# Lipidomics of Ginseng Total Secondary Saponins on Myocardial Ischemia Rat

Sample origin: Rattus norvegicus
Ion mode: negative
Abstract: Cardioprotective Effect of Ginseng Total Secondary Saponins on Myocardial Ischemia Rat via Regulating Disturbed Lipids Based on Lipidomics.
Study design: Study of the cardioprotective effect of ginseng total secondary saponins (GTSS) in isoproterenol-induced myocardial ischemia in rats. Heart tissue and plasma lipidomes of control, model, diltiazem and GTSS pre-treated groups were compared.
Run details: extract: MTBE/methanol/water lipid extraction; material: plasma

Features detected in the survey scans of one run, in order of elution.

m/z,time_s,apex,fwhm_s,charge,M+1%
448.308,354,6.2e3,7,-,-
949.673,364,3.6e3,24,-,-
604.327,364,2.3e3,10,-,-
728.155,375,2.0e3,8,-,-
674.220,378,1.8e3,8,-,-
539.396,388,2.5e3,4,-,-
437.292,401,5.0e3,7,-,-
512.300,404,9.1e3,5,-,-
501.323,413,5.7e3,5,-,-
580.288,416,1.1e4,5,-,-
529.291,416,3.0e3,5,-,-
950.675,419,1.5e3,11,-,-
654.303,423,3.4e3,4,-,-
630.303,429,4.2e3,7,-,-
579.306,429,1.9e3,4,-,-
757.491,431,8.1e3,4,-,-
446.230,431,4.7e3,5,-,-
424.248,432,1.1e4,8,-,-
424.242,432,1.4e3,8,-,-
556.326,434,6.3e3,7,-,-
643.289,434,5.4e3,4,-,-
871.560,434,2.7e3,7,-,-
595.290,435,8.7e3,7,1,36
555.306,436,1.2e4,5,1,22
668.274,436,6.0e3,7,-,-
1031.635,436,4.1e3,4,-,-
528.287,436,3.7e3,7,-,-
674.291,436,3.5e3,8,-,-
687.277,437,9.1e3,8,-,-
804.487,437,4.6e3,8,1,59
594.303,437,2.5e3,5,-,-
596.275,437,2.4e3,7,-,-
623.294,437,2.1e3,13,-,-
540.332,444,4.0e3,11,-,-
830.503,445,5.7e3,7,-,-
830.557,445,5.2e3,3,-,-
694.290,446,1.1e4,7,1,44
554.303,446,5.2e3,7,-,-
622.290,446,5.1e3,5,-,-
762.277,446,2.8e3,7,-,-
899.591,447,9.6e3,4,1,41
923.592,448,9.7e3,4,-,-
672.293,448,3.8e3,4,-,-
1045.651,448,3.7e3,8,-,-
640.292,448,3.0e3,5,-,-
426.263,448,2.3e3,7,-,-
1069.650,449,6.3e3,5,-,-
646.290,449,4.5e3,4,-,-
673.309,449,4.3e3,7,-,-
523.401,449,3.7e3,8,-,-
950.677,449,2.0e3,4,-,-
658.325,450,4.5e3,7,-,-
854.503,450,2.5e3,9,-,-
904.576,450,1.8e3,14,-,-
627.409,452,4.3e3,12,-,-
792.495,452,2.8e3,9,-,-
602.302,454,1.0e4,7,-,-
716.475,454,3.5e3,13,-,-
742.500,454,2.8e3,13,-,-
613.321,454,2.8e3,7,-,-
700.306,456,9.5e3,7,1,40
648.293,456,4.5e3,8,-,-
504.310,457,1.0e4,7,-,-
649.309,457,5.4e3,10,-,-
616.293,457,4.4e3,10,-,-
564.615,457,3.6e3,7,-,-
588.646,457,2.1e3,6,-,-
564.085,457,1.9e3,7,-,-
588.293,458,1.3e4,8,1,38
571.289,458,6.6e3,6,-,-
588.416,458,6.1e3,8,1,52
588.251,458,5.5e3,8,-,-
565.352,458,5.1e3,6,-,-
588.442,458,4.5e3,9,-,-
588.451,458,4.2e3,8,-,-
588.206,458,4.2e3,8,3,79
565.293,458,4.0e3,6,-,-
588.483,458,3.9e3,6,-,-
588.227,458,3.8e3,8,3,76
588.160,458,3.0e3,8,3,122
588.476,458,2.7e3,9,-,-
588.124,458,2.6e3,7,-,-
564.035,458,2.4e3,4,-,-
564.591,458,2.4e3,8,-,-
587.998,458,2.3e3,8,-,-
588.661,458,1.8e3,11,-,-
608.357,459,6.3e3,8,-,-
1100.656,459,5.7e3,5,-,-
1097.636,459,4.8e3,6,-,-
588.106,459,3.8e3,6,3,115
589.445,459,3.1e3,5,-,-
588.043,459,2.9e3,8,2,76
588.097,459,2.5e3,8,-,-
564.121,459,2.4e3,8,3,156
587.938,459,2.3e3,8,-,-
588.056,459,2.1e3,9,2,102
587.913,459,2.0e3,6,-,-
588.072,460,4.8e3,5,3,106
588.636,460,3.8e3,3,-,-
702.311,460,3.8e3,11,-,-
